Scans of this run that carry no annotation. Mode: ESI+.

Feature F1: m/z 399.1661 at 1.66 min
97.030:18 131.047:54 145.054:18 163.077:100 177.045:13 237.111:18 304.074:12 323.049:13 337.101:13 393.051:12

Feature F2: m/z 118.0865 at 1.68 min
99.952:10 100.078:5 118.087:100

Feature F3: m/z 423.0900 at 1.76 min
145.031:16 147.046:12 177.056:53 183.068:7 199.038:22 240.094:6 247.041:31 305.146:6 307.182:10 423.095:100

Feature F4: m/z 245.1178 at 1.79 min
131.047:14 132.052:11 177.058:10 189.053:52 209.041:15 219.149:10 229.055:12 229.083:22 243.210:19 245.115:100

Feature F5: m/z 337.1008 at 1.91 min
97.031:5 147.045:13 163.038:6 175.016:6 177.054:9 224.035:6 272.061:5 276.043:7 305.180:7 337.099:100

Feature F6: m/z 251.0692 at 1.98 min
120.080:41 121.088:5 146.061:10 188.069:7 206.082:100 207.063:4 207.085:16 226.100:5 234.074:6 251.068:16

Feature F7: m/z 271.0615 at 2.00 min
120.081:39 146.059:18 188.072:25 202.088:30 206.081:100 207.085:32 220.065:14 230.078:19 252.087:24 271.062:27

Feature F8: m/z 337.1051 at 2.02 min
87.007:9 91.056:10 105.022:9 147.046:12 172.087:8 177.095:8 195.099:12 239.078:8 308.046:11 337.106:100

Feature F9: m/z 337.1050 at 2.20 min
97.031:6 109.028:5 127.035:11 147.045:5 174.067:6 219.016:10 231.040:6 326.067:5 335.133:7 337.103:100

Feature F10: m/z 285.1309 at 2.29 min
83.089:9 106.983:11 141.052:11 167.075:10 193.020:9 205.129:9 243.056:23 244.055:8 272.049:11 285.131:100

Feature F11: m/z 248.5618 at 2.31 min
97.031:17 151.039:100 185.014:33 188.088:14 203.019:34 229.088:13 230.090:18 237.051:17 245.038:24 246.059:30

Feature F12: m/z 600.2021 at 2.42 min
107.049:41 177.057:31 287.055:48 288.060:33 383.115:27 461.142:60 479.143:25 545.163:46 563.175:100 581.183:26

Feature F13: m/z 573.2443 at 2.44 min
160.078:10 184.075:8 205.115:5 207.066:13 208.066:8 282.107:6 289.005:5 357.194:5 571.104:6 573.244:100

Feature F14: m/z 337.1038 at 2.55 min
155.067:9 167.068:12 177.053:27 178.057:8 228.982:8 258.014:10 268.013:9 276.060:13 319.222:9 337.106:100

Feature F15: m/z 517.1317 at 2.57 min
167.071:7 175.040:15 207.070:19 217.049:7 251.126:6 259.098:18 337.104:6 514.121:7 514.628:6 517.128:100

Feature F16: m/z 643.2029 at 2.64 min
137.059:15 161.063:12 177.057:41 201.058:17 213.054:13 325.108:28 347.079:19 355.117:100 517.122:12 517.176:15

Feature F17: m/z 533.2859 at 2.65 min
121.103:3 160.077:6 161.080:3 177.052:3 179.074:3 207.066:21 208.071:4 369.123:3 489.208:2 533.285:100

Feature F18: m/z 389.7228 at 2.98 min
86.098:38 159.091:8 185.112:9 195.096:9 291.683:9 309.196:8 340.217:9 341.197:8 375.723:23 389.724:100

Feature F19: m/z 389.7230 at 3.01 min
161.096:22 165.096:12 167.074:16 171.093:12 284.161:15 353.717:14 356.075:12 375.726:39 376.229:25 389.723:100

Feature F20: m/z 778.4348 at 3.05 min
139.041:10 159.081:8 207.067:8 312.170:13 371.120:12 478.114:8 577.268:7 621.182:9 775.180:24 778.439:100

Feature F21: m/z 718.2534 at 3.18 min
151.040:22 163.078:19 177.054:17 181.054:14 191.070:57 209.080:100 229.086:12 387.145:61 388.153:19 417.154:20

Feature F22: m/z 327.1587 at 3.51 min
201.058:10 233.058:8 239.071:13 255.067:9 259.098:11 271.098:16 293.078:9 297.113:21 325.105:28 327.163:100

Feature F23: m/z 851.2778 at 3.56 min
167.071:20 201.052:27 325.111:17 353.101:100 354.104:35 368.118:20 385.129:37 387.145:22 515.164:22 641.183:17

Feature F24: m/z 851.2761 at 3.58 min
167.069:48 305.105:31 325.106:26 353.104:100 355.120:28 365.102:34 367.118:25 385.129:34 493.148:29 807.998:35

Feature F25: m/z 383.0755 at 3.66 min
105.034:100 257.031:8 257.063:6 275.026:6 297.143:6 301.000:6 313.147:17 315.151:9 353.045:7 383.074:45

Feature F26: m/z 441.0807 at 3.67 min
127.039:15 195.011:13 228.978:14 309.103:15 388.086:14 398.056:14 421.339:13 437.022:21 439.083:14 441.081:100

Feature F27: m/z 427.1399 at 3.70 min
137.062:57 161.060:35 191.090:21 199.073:21 203.087:36 248.086:24 263.107:38 291.104:100 292.105:30 323.128:74

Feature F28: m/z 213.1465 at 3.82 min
125.986:12 144.006:16 144.050:13 148.123:11 161.038:11 162.009:14 188.925:11 195.134:18 210.073:12 213.148:100

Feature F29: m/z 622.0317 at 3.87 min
121.099:8 131.036:9 143.897:9 163.043:11 178.061:8 290.934:11 384.093:8 559.129:9 575.479:9 622.031:100

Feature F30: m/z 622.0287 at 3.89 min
138.136:6 222.206:7 237.042:7 246.917:8 267.951:10 325.061:7 383.681:8 418.134:7 539.994:9 622.028:100

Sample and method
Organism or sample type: Citrus sinensis
MS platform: maXis 4G
Preparation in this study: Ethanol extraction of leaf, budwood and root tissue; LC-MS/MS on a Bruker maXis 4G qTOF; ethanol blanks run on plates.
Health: Sick
Disease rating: 4.5
Genotype: rootstock Swingle
Setting: orchard grove
Strain: Valencia scion
Material: Budwood
Extract: ethanol
Dataset: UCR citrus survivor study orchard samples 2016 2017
